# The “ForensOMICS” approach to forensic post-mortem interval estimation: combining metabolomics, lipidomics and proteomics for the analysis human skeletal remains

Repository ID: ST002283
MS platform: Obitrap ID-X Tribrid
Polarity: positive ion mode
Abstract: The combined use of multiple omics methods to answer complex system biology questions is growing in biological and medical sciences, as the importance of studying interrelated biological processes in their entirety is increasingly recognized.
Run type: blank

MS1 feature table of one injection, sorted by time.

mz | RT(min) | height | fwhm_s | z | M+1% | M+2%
642.515 | 0.49 | 3.4e5 | 1 | 1 | 30 | -
923.637 | 0.49 | 3.1e5 | 1 | - | - | -
641.778 | 0.49 | 2.9e5 | 1 | - | - | -
805.573 | 0.49 | 2.8e5 | 1 | - | - | -
1184.844 | 0.49 | 2.6e5 | 1 | - | - | -
704.543 | 0.49 | 2.5e5 | 1 | - | - | -
568.442 | 0.49 | 2.2e5 | 1 | - | - | -
607.458 | 0.49 | 2.1e5 | 1 | - | - | -
686.541 | 0.49 | 2.1e5 | 1 | - | - | -
514.377 | 0.49 | 2.0e5 | 3 | 2 | 65 | -
877.664 | 0.49 | 2.0e5 | 1 | - | - | -
612.469 | 0.49 | 2.0e5 | 1 | - | - | -
752.516 | 0.49 | 1.9e5 | 4 | - | - | -
801.062 | 0.49 | 1.8e5 | 1 | - | - | -
822.573 | 0.52 | 4.2e5 | 1 | - | - | -
805.572 | 0.52 | 3.1e5 | 1 | - | - | -
1009.742 | 0.52 | 2.8e5 | 1 | - | - | -
630.476 | 0.52 | 2.1e5 | 1 | - | - | -
849.599 | 0.52 | 2.0e5 | 2 | - | - | -
932.136 | 0.52 | 1.9e5 | 2 | - | - | -
967.664 | 0.52 | 1.8e5 | 4 | - | - | -
727.025 | 0.54 | 5.5e5 | 2 | - | - | -
621.770 | 0.54 | 5.4e5 | 1 | - | - | -
673.495 | 0.54 | 5.0e5 | 2 | 2 | 52 | -
865.596 | 0.54 | 4.9e5 | 1 | 2 | 119 | -
880.614 | 0.54 | 4.4e5 | 1 | - | - | -
636.446 | 0.54 | 4.4e5 | 1 | 3 | 84 | -
519.377 | 0.54 | 4.3e5 | 2 | 3 | 57 | -
598.085 | 0.54 | 4.2e5 | 1 | - | - | -
464.374 | 0.54 | 4.2e5 | 1 | - | - | -
920.687 | 0.54 | 4.2e5 | 1 | - | - | -
541.451 | 0.54 | 4.1e5 | 1 | - | - | -
690.996 | 0.54 | 4.1e5 | 1 | - | - | -
612.427 | 0.54 | 4.0e5 | 2 | - | - | -
837.090 | 0.54 | 4.0e5 | 1 | - | - | -
760.578 | 0.54 | 4.0e5 | 1 | 1 | 42 | -
728.588 | 0.54 | 3.9e5 | 2 | - | - | -
563.737 | 0.54 | 3.8e5 | 3 | - | - | -
1081.800 | 0.54 | 3.8e5 | 1 | 1 | 36 | -
888.110 | 0.54 | 3.7e5 | 1 | - | - | -
541.415 | 0.54 | 3.7e5 | 1 | - | - | -
524.416 | 0.54 | 3.5e5 | 1 | - | - | -
409.372 | 0.54 | 3.4e5 | 1 | - | - | -
695.147 | 0.54 | 3.3e5 | 1 | - | - | -
392.338 | 0.54 | 3.2e5 | 2 | - | - | -
668.983 | 0.54 | 3.1e5 | 2 | - | - | -
585.477 | 0.54 | 3.1e5 | 2 | 1 | 34 | -
624.957 | 0.54 | 3.0e5 | 1 | - | - | -
423.388 | 0.54 | 3.0e5 | 1 | - | - | -
718.527 | 0.54 | 2.7e5 | 2 | - | - | -
539.719 | 0.54 | 2.7e5 | 1 | - | - | -
773.617 | 0.54 | 2.6e5 | 1 | - | - | -
989.676 | 0.54 | 2.5e5 | 1 | 2 | 72 | -
568.479 | 0.54 | 2.4e5 | 1 | - | - | -
673.529 | 0.54 | 2.4e5 | 3 | - | - | -
746.526 | 0.54 | 2.4e5 | 1 | - | - | -
740.038 | 0.54 | 2.4e5 | 2 | - | - | -
828.089 | 0.54 | 2.4e5 | 1 | - | - | -
859.103 | 0.54 | 2.3e5 | 2 | - | - | -
783.562 | 0.54 | 2.3e5 | 4 | - | - | -
612.504 | 0.54 | 2.3e5 | 2 | - | - | -
686.541 | 0.54 | 2.3e5 | 2 | - | - | -
651.985 | 0.54 | 2.2e5 | 1 | - | - | -
528.438 | 0.54 | 2.2e5 | 6 | - | - | -
627.102 | 0.54 | 2.2e5 | 4 | - | - | -
1053.769 | 0.54 | 2.2e5 | 1 | - | - | -
484.412 | 0.54 | 2.1e5 | 1 | - | - | -
508.457 | 0.54 | 2.1e5 | 2 | - | - | -
469.863 | 0.54 | 2.0e5 | 5 | - | - | -
599.492 | 0.54 | 2.0e5 | 1 | - | - | -
492.866 | 0.54 | 1.9e5 | 2 | - | - | -
656.455 | 0.54 | 1.9e5 | 4 | - | - | -
621.394 | 0.54 | 1.8e5 | 1 | - | - | -
378.322 | 0.54 | 1.8e5 | 1 | - | - | -
1229.874 | 0.54 | 1.8e5 | 3 | - | - | -
730.568 | 0.54 | 1.8e5 | 2 | - | - | -
848.592 | 0.54 | 1.8e5 | 1 | - | - | -
555.430 | 0.54 | 1.8e5 | 2 | - | - | -
552.484 | 0.54 | 1.8e5 | 1 | - | - | -
568.401 | 0.55 | 4.0e5 | 4 | - | - | -
1096.792 | 0.55 | 3.9e5 | 1 | - | - | -
793.064 | 0.55 | 3.9e5 | 1 | - | - | -
923.638 | 0.55 | 3.8e5 | 3 | 2 | 131 | -
658.474 | 0.55 | 3.6e5 | 1 | - | - | -
964.713 | 0.55 | 3.5e5 | 3 | 1 | 60 | -
949.722 | 0.55 | 3.4e5 | 3 | - | - | -
554.060 | 0.55 | 3.0e5 | 12 | - | - | -
695.509 | 0.55 | 2.7e5 | 1 | 2 | 99 | -
757.036 | 0.55 | 2.7e5 | 1 | - | - | -
844.586 | 0.55 | 2.5e5 | 3 | - | - | -
888.612 | 0.55 | 1.9e5 | 3 | - | - | -
586.450 | 0.55 | 1.7e5 | 2 | - | - | -
549.062 | 0.55 | 3.7e5 | 2 | - | - | -
651.986 | 0.59 | 1.8e5 | 3 | - | - | -
480.427 | 0.60 | 2.4e5 | 1 | - | - | -
739.537 | 0.60 | 1.9e5 | 2 | - | - | -
509.699 | 0.63 | 3.0e5 | 1 | - | - | -
651.485 | 0.65 | 2.8e5 | 1 | - | - | -
627.436 | 0.71 | 2.6e5 | 1 | - | - | -
513.843 | 0.77 | 1.9e5 | 1 | - | - | -
651.986 | 0.78 | 1.8e5 | 4 | - | - | -
859.103 | 0.80 | 1.7e5 | 2 | - | - | -
923.638 | 0.82 | 2.6e5 | 2 | - | - | -
656.787 | 0.82 | 2.1e5 | 1 | - | - | -
510.034 | 0.84 | 2.2e5 | 2 | - | - | -
597.751 | 0.86 | 2.4e5 | 4 | - | - | -
583.410 | 0.86 | 2.5e5 | 10 | 3 | 100 | -
910.124 | 0.86 | 2.1e5 | 2 | - | - | -
598.489 | 0.87 | 4.5e5 | 2 | 1 | 35 | -
558.417 | 0.87 | 4.0e5 | 1 | - | - | -
832.635 | 0.87 | 3.9e5 | 6 | - | - | -
1008.740 | 0.87 | 3.3e5 | 5 | - | - | -
642.515 | 0.87 | 3.2e5 | 1 | 1 | 41 | -
619.439 | 0.87 | 2.0e5 | 1 | - | - | -
968.166 | 0.87 | 2.0e5 | 2 | - | - | -
789.612 | 0.87 | 1.9e5 | 1 | - | - | -
730.567 | 0.87 | 1.9e5 | 2 | - | - | -
762.552 | 0.87 | 1.9e5 | 2 | - | - | -
705.514 | 0.87 | 1.9e5 | 2 | - | - | -
607.458 | 0.87 | 1.8e5 | 2 | - | - | -
531.387 | 0.87 | 1.8e5 | 8 | - | - | -
749.539 | 0.87 | 1.8e5 | 2 | - | - | -
379.015 | 0.87 | 2.3e5 | 8 | - | - | -
641.777 | 0.88 | 2.0e5 | 3 | - | - | -
924.641 | 0.89 | 1.9e5 | 4 | - | - | -
1140.818 | 0.94 | 3.7e5 | 1 | - | - | -
651.121 | 0.94 | 3.5e5 | 1 | 3 | 90 | -
612.761 | 0.94 | 3.3e5 | 1 | - | - | -
509.699 | 0.94 | 2.7e5 | 4 | - | - | -
1185.848 | 0.94 | 2.1e5 | 2 | - | - | -
843.583 | 0.97 | 5.4e5 | 1 | - | - | -
1168.849 | 0.97 | 5.3e5 | 1 | - | - | -
598.489 | 0.97 | 4.8e5 | 1 | - | - | -
771.052 | 0.97 | 4.7e5 | 1 | - | - | -
673.495 | 0.97 | 4.5e5 | 1 | 2 | 46 | -
717.521 | 0.97 | 4.5e5 | 2 | 2 | 56 | -
822.573 | 0.97 | 4.2e5 | 1 | - | - | -
832.635 | 0.97 | 4.0e5 | 1 | 1 | 52 | -
1052.765 | 0.97 | 4.0e5 | 1 | - | - | -
642.515 | 0.97 | 3.5e5 | 1 | 1 | 51 | -
1096.791 | 0.97 | 3.3e5 | 1 | - | - | -
585.477 | 0.97 | 3.3e5 | 1 | - | - | -
423.388 | 0.97 | 3.2e5 | 1 | - | - | -
1213.879 | 0.97 | 3.2e5 | 1 | - | - | -
453.399 | 0.97 | 3.0e5 | 3 | - | - | -
909.622 | 0.97 | 3.0e5 | 1 | - | - | -
945.651 | 0.97 | 2.9e5 | 1 | - | - | -
651.485 | 0.97 | 2.8e5 | 1 | - | - | -
524.452 | 0.97 | 2.8e5 | 3 | - | - | -
436.400 | 0.97 | 2.8e5 | 2 | - | - | -
805.573 | 0.97 | 2.7e5 | 1 | 1 | 55 | -
902.628 | 0.97 | 2.7e5 | 1 | - | - | -
837.090 | 0.97 | 2.6e5 | 4 | - | - | -
539.719 | 0.97 | 2.6e5 | 1 | - | - | -
612.504 | 0.97 | 2.5e5 | 1 | - | - | -
695.510 | 0.97 | 2.4e5 | 1 | - | - | -
815.077 | 0.97 | 2.4e5 | 1 | - | - | -
1228.870 | 0.97 | 2.4e5 | 1 | - | - | -
762.050 | 0.97 | 2.3e5 | 1 | - | - | -
773.617 | 0.97 | 2.3e5 | 1 | - | - | -
739.537 | 0.97 | 2.3e5 | 2 | - | - | -
651.790 | 0.97 | 2.3e5 | 1 | - | - | -
619.440 | 0.97 | 2.2e5 | 1 | - | - | -
827.588 | 0.97 | 2.2e5 | 1 | 2 | 75 | -
866.599 | 0.97 | 2.1e5 | 1 | - | - | -
921.691 | 0.97 | 2.1e5 | 2 | - | - | -
730.568 | 0.97 | 2.1e5 | 1 | - | - | -
575.413 | 0.97 | 2.1e5 | 4 | - | - | -
640.536 | 0.97 | 1.9e5 | 4 | - | - | -
646.501 | 0.97 | 1.8e5 | 1 | - | - | -
990.178 | 0.97 | 1.8e5 | 1 | - | - | -
774.593 | 0.97 | 1.8e5 | 2 | - | - | -
461.365 | 0.97 | 1.8e5 | 1 | - | - | -
525.043 | 0.99 | 2.2e5 | 1 | - | - | -
509.699 | 1.00 | 2.5e5 | 2 | - | - | -
511.440 | 1.02 | 3.1e5 | 2 | - | - | -
784.064 | 1.02 | 2.3e5 | 1 | - | - | -
859.103 | 1.02 | 1.8e5 | 3 | - | - | -
881.116 | 1.05 | 1.7e5 | 2 | - | - | -
441.330 | 1.05 | 1.7e5 | 3 | - | - | -
553.725 | 1.05 | 4.7e5 | 2 | - | - | -
800.560 | 1.05 | 4.2e5 | 1 | - | - | -
946.153 | 1.05 | 3.0e5 | 2 | - | - | -
392.374 | 1.05 | 2.5e5 | 2 | - | - | -
646.971 | 1.05 | 2.5e5 | 1 | - | - | -
696.012 | 1.05 | 2.4e5 | 1 | - | - | -
506.393 | 1.05 | 2.0e5 | 2 | - | - | -
624.957 | 1.05 | 2.0e5 | 4 | - | - | -
686.541 | 1.05 | 1.9e5 | 1 | - | - | -
923.637 | 1.06 | 2.2e5 | 1 | - | - | -
666.467 | 1.06 | 1.8e5 | 5 | - | - | -
569.069 | 1.09 | 1.9e5 | 3 | - | - | -
800.560 | 1.10 | 5.2e5 | 2 | - | - | -
598.489 | 1.10 | 5.0e5 | 1 | 1 | 44 | -
964.713 | 1.10 | 4.5e5 | 2 | - | - | -
1140.818 | 1.10 | 4.5e5 | 1 | - | - | -
1212.875 | 1.10 | 4.4e5 | 2 | - | - | -
709.515 | 1.10 | 4.3e5 | 2 | - | - | -
585.476 | 1.10 | 4.2e5 | 2 | - | - | -
865.596 | 1.10 | 4.2e5 | 1 | - | - | -
642.515 | 1.10 | 3.9e5 | 1 | - | - | -
583.410 | 1.10 | 3.9e5 | 1 | - | - | -
511.440 | 1.10 | 3.8e5 | 1 | - | - | -
1096.792 | 1.10 | 3.7e5 | 2 | - | - | -
695.510 | 1.10 | 3.6e5 | 1 | 2 | 92 | -
684.562 | 1.10 | 3.4e5 | 1 | - | - | -
888.110 | 1.10 | 3.4e5 | 1 | - | - | -
668.984 | 1.10 | 3.3e5 | 2 | - | - | -
968.166 | 1.10 | 3.3e5 | 1 | - | - | -
1228.870 | 1.10 | 3.2e5 | 1 | - | - | -
784.064 | 1.10 | 3.2e5 | 1 | - | - | -
837.090 | 1.10 | 3.2e5 | 1 | - | - | -
833.639 | 1.10 | 3.2e5 | 1 | - | - | -
757.035 | 1.10 | 3.1e5 | 2 | - | - | -
554.392 | 1.10 | 3.1e5 | 3 | - | - | -
651.484 | 1.10 | 3.0e5 | 1 | - | - | -
686.541 | 1.10 | 3.0e5 | 2 | - | - | -
946.153 | 1.10 | 3.0e5 | 1 | - | - | -
656.531 | 1.10 | 2.9e5 | 4 | - | - | -
1184.844 | 1.10 | 2.8e5 | 2 | 1 | 74 | -
849.599 | 1.10 | 2.8e5 | 1 | 1 | 35 | -
739.537 | 1.10 | 2.7e5 | 3 | 2 | 125 | -
568.442 | 1.10 | 2.7e5 | 1 | - | - | -
921.691 | 1.10 | 2.6e5 | 2 | - | - | -
730.567 | 1.10 | 2.4e5 | 1 | - | - | -
909.621 | 1.10 | 2.4e5 | 2 | - | - | -
487.361 | 1.10 | 2.3e5 | 1 | - | - | -
762.050 | 1.10 | 2.3e5 | 1 | 2 | 90 | -
680.806 | 1.10 | 2.2e5 | 2 | - | - | -
718.025 | 1.10 | 2.2e5 | 2 | - | - | -
729.592 | 1.10 | 2.2e5 | 1 | - | - | -
990.179 | 1.10 | 2.2e5 | 2 | - | - | -
629.973 | 1.10 | 2.2e5 | 1 | - | - | -
575.413 | 1.10 | 2.2e5 | 1 | - | - | -
806.578 | 1.10 | 2.1e5 | 1 | - | - | -
931.635 | 1.10 | 2.0e5 | 2 | 1 | 61 | -
378.331 | 1.10 | 2.0e5 | 1 | - | - | -
631.449 | 1.10 | 2.0e5 | 1 | - | - | -
789.613 | 1.10 | 2.0e5 | 1 | - | - | -
607.959 | 1.10 | 1.9e5 | 3 | - | - | -
510.034 | 1.10 | 1.9e5 | 2 | - | - | -
908.650 | 1.10 | 1.9e5 | 2 | - | - | -
608.098 | 1.10 | 1.8e5 | 1 | - | - | -
450.380 | 1.10 | 1.8e5 | 3 | - | - | -
642.112 | 1.11 | 1.7e5 | 2 | - | - | -
531.387 | 1.14 | 1.9e5 | 1 | - | - | -
379.014 | 1.14 | 2.4e5 | 2 | - | - | -
923.637 | 1.16 | 2.9e5 | 2 | - | - | -
470.853 | 1.24 | 2.0e5 | 1 | - | - | -
637.114 | 1.26 | 2.2e5 | 4 | - | - | -
1124.822 | 1.28 | 5.4e5 | 2 | - | - | -
614.448 | 1.28 | 5.3e5 | 3 | - | - | -
570.421 | 1.28 | 5.2e5 | 3 | - | - | -
924.139 | 1.28 | 5.2e5 | 1 | - | - | -
761.546 | 1.28 | 5.2e5 | 1 | 1 | 45 | -
772.614 | 1.28 | 5.2e5 | 3 | 1 | 42 | -
636.446 | 1.28 | 5.1e5 | 1 | - | - | -
598.489 | 1.28 | 5.0e5 | 1 | 1 | 38 | -
578.413 | 1.28 | 5.0e5 | 3 | - | - | -
480.390 | 1.28 | 4.8e5 | 1 | - | - | -
760.541 | 1.28 | 4.6e5 | 3 | - | - | -
1052.765 | 1.28 | 4.2e5 | 3 | 1 | 53 | -
1081.800 | 1.28 | 4.2e5 | 4 | - | - | -
665.797 | 1.28 | 4.2e5 | 1 | - | - | -
1008.740 | 1.28 | 4.1e5 | 3 | - | - | -
480.426 | 1.28 | 4.0e5 | 1 | - | - | -
642.515 | 1.28 | 4.0e5 | 1 | 1 | 28 | -
922.667 | 1.28 | 4.0e5 | 1 | - | - | -
945.650 | 1.28 | 4.0e5 | 2 | 2 | 95 | -
949.722 | 1.28 | 3.9e5 | 2 | 1 | 27 | -
887.609 | 1.28 | 3.8e5 | 1 | 2 | 121 | -
861.669 | 1.28 | 3.8e5 | 3 | - | - | -
642.478 | 1.28 | 3.8e5 | 2 | 1 | 38 | -
616.959 | 1.28 | 3.8e5 | 3 | - | - | -
760.578 | 1.28 | 3.7e5 | 4 | - | - | -
902.627 | 1.28 | 3.7e5 | 1 | - | - | -
686.540 | 1.28 | 3.6e5 | 1 | - | - | -
793.064 | 1.28 | 3.6e5 | 5 | - | - | -
651.986 | 1.28 | 3.4e5 | 1 | - | - | -
436.400 | 1.28 | 3.3e5 | 2 | - | - | -
443.337 | 1.28 | 3.3e5 | 1 | - | - | -
805.573 | 1.28 | 3.2e5 | 1 | 2 | 69 | -
673.999 | 1.28 | 3.2e5 | 1 | - | - | -
568.441 | 1.28 | 3.1e5 | 1 | - | - | -
554.392 | 1.28 | 3.1e5 | 3 | - | - | -
739.537 | 1.28 | 3.1e5 | 2 | 2 | 87 | -
642.444 | 1.28 | 3.1e5 | 1 | - | - | -
783.562 | 1.28 | 3.0e5 | 2 | 2 | 73 | -
660.516 | 1.28 | 2.9e5 | 1 | - | - | -
804.566 | 1.28 | 2.9e5 | 2 | - | - | -
524.416 | 1.28 | 2.9e5 | 2 | - | - | -
598.452 | 1.28 | 2.9e5 | 10 | - | - | -
568.478 | 1.28 | 2.9e5 | 2 | - | - | -
379.362 | 1.28 | 2.8e5 | 1 | - | - | -
849.599 | 1.28 | 2.7e5 | 2 | - | - | -
828.090 | 1.28 | 2.7e5 | 1 | - | - | -
965.717 | 1.28 | 2.6e5 | 2 | - | - | -
1097.795 | 1.28 | 2.5e5 | 2 | - | - | -
777.577 | 1.28 | 2.5e5 | 2 | - | - | -
487.361 | 1.28 | 2.5e5 | 2 | - | - | -
612.468 | 1.28 | 2.4e5 | 2 | - | - | -
717.556 | 1.28 | 2.4e5 | 2 | - | - | -
833.638 | 1.28 | 2.4e5 | 2 | - | - | -
607.458 | 1.28 | 2.4e5 | 2 | 2 | 74 | -
640.536 | 1.28 | 2.3e5 | 3 | - | - | -
932.137 | 1.28 | 2.3e5 | 1 | 2 | 60 | -
1170.855 | 1.28 | 2.3e5 | 2 | - | - | -
575.413 | 1.28 | 2.2e5 | 3 | - | - | -
372.260 | 1.28 | 2.2e5 | 2 | - | - | -
552.483 | 1.28 | 2.1e5 | 2 | - | - | -
630.475 | 1.28 | 2.0e5 | 2 | - | - | -
531.386 | 1.28 | 2.0e5 | 2 | - | - | -
680.806 | 1.28 | 1.9e5 | 3 | - | - | -
1141.821 | 1.28 | 1.9e5 | 2 | - | - | -
989.677 | 1.28 | 1.8e5 | 3 | - | - | -
465.378 | 1.28 | 1.8e5 | 3 | - | - | -
378.322 | 1.28 | 1.7e5 | 3 | - | - | -
901.624 | 1.29 | 5.5e5 | 4 | 2 | 90 | -
876.661 | 1.29 | 5.0e5 | 3 | - | - | -
866.097 | 1.29 | 4.3e5 | 2 | - | - | -
788.609 | 1.29 | 4.1e5 | 2 | - | - | -
583.076 | 1.29 | 3.9e5 | 3 | - | - | -
1037.774 | 1.29 | 3.8e5 | 2 | 1 | 30 | -
815.077 | 1.29 | 3.6e5 | 2 | - | - | -
744.583 | 1.29 | 3.3e5 | 3 | - | - | -
509.699 | 1.29 | 3.1e5 | 3 | 3 | 109 | -
923.637 | 1.29 | 3.0e5 | 4 | 1 | 91 | -
1009.742 | 1.29 | 3.0e5 | 1 | - | - | -
594.947 | 1.29 | 2.9e5 | 1 | - | - | -
674.501 | 1.29 | 2.8e5 | 2 | - | - | -
695.510 | 1.29 | 2.7e5 | 1 | - | - | -
598.419 | 1.29 | 2.6e5 | 3 | - | - | -
762.050 | 1.29 | 2.6e5 | 2 | - | - | -
718.025 | 1.29 | 2.5e5 | 3 | - | - | -
627.771 | 1.29 | 2.4e5 | 2 | - | - | -
484.411 | 1.29 | 2.4e5 | 1 | - | - | -
968.166 | 1.29 | 2.4e5 | 2 | - | - | -
801.061 | 1.29 | 2.3e5 | 1 | - | - | -
583.744 | 1.29 | 2.3e5 | 2 | - | - | -
730.531 | 1.29 | 1.9e5 | 2 | - | - | -
796.542 | 1.29 | 1.9e5 | 2 | - | - | -
612.504 | 1.29 | 1.9e5 | 3 | - | - | -
705.514 | 1.29 | 1.8e5 | 2 | - | - | -
627.102 | 1.29 | 1.8e5 | 3 | - | - | -
1185.846 | 1.29 | 1.7e5 | 2 | - | - | -
519.377 | 1.30 | 4.1e5 | 1 | - | - | -
905.696 | 1.30 | 4.0e5 | 4 | - | - | -
1125.827 | 1.30 | 3.9e5 | 4 | - | - | -
1169.852 | 1.30 | 3.7e5 | 3 | - | - | -
700.556 | 1.30 | 3.1e5 | 2 | 1 | 45 | -
695.481 | 1.33 | 2.1e5 | 1 | - | - | -
1213.879 | 1.35 | 2.7e5 | 5 | 1 | 31 | -
642.112 | 1.35 | 2.3e5 | 1 | - | - | -
1009.743 | 1.38 | 2.3e5 | 4 | - | - | -
992.745 | 1.39 | 4.4e5 | 8 | - | - | -
865.595 | 1.39 | 4.0e5 | 1 | - | - | -
680.807 | 1.39 | 1.9e5 | 2 | - | - | -
514.376 | 1.39 | 1.8e5 | 7 | - | - | -
666.132 | 1.41 | 3.0e5 | 1 | - | - | -
622.440 | 1.43 | 2.9e5 | 1 | - | - | -
735.022 | 1.43 | 2.8e5 | 1 | - | - | -
910.124 | 1.43 | 1.8e5 | 6 | - | - | -
607.429 | 1.43 | 4.7e5 | 5 | - | - | -
920.687 | 1.43 | 2.8e5 | 3 | - | - | -
680.806 | 1.43 | 2.3e5 | 3 | - | - | -
651.790 | 1.45 | 2.0e5 | 2 | - | - | -
536.404 | 1.49 | 2.2e5 | 3 | - | - | -
583.745 | 1.49 | 2.1e5 | 2 | - | - | -
945.651 | 1.51 | 2.3e5 | 6 | - | - | -
666.467 | 1.51 | 1.9e5 | 8 | - | - | -
858.602 | 1.51 | 3.7e5 | 4 | - | - | -
1169.853 | 1.51 | 2.5e5 | 4 | - | - | -
864.038 | 1.51 | 2.1e5 | 5 | - | - | -
909.622 | 1.51 | 1.8e5 | 6 | - | - | -
596.378 | 1.52 | 3.4e5 | 2 | 3 | 83 | -
493.651 | 1.52 | 5.2e5 | 5 | - | - | -
567.027 | 1.52 | 4.7e5 | 4 | 3 | 90 | -
581.703 | 1.52 | 4.6e5 | 5 | 3 | 76 | -
717.521 | 1.52 | 4.5e5 | 3 | 1 | 50 | -
775.986 | 1.52 | 4.2e5 | 4 | - | - | -
552.686 | 1.52 | 3.9e5 | 3 | - | - | -
863.536 | 1.52 | 3.5e5 | 3 | 1 | 21 | -
611.054 | 1.52 | 3.3e5 | 2 | 3 | 96 | -
597.752 | 1.52 | 3.2e5 | 3 | - | - | -
1096.792 | 1.52 | 3.0e5 | 4 | - | - | -
946.153 | 1.52 | 2.8e5 | 2 | - | - | -
924.641 | 1.52 | 2.8e5 | 2 | - | - | -
642.479 | 1.52 | 2.7e5 | 4 | - | - | -
651.986 | 1.52 | 2.5e5 | 4 | - | - | -
421.353 | 1.52 | 2.3e5 | 7 | - | - | -
686.505 | 1.52 | 2.1e5 | 2 | - | - | -
651.790 | 1.52 | 2.1e5 | 2 | - | - | -
558.448 | 1.52 | 1.9e5 | 2 | - | - | -
673.999 | 1.52 | 1.8e5 | 5 | - | - | -
655.080 | 1.52 | 1.7e5 | 4 | - | - | -
538.011 | 1.52 | 4.2e5 | 6 | - | - | -
861.669 | 1.52 | 2.7e5 | 4 | - | - | -
567.696 | 1.54 | 2.6e5 | 3 | - | - | -
797.498 | 1.54 | 5.3e5 | 3 | 2 | 98 | -
464.374 | 1.54 | 5.1e5 | 1 | - | - | -
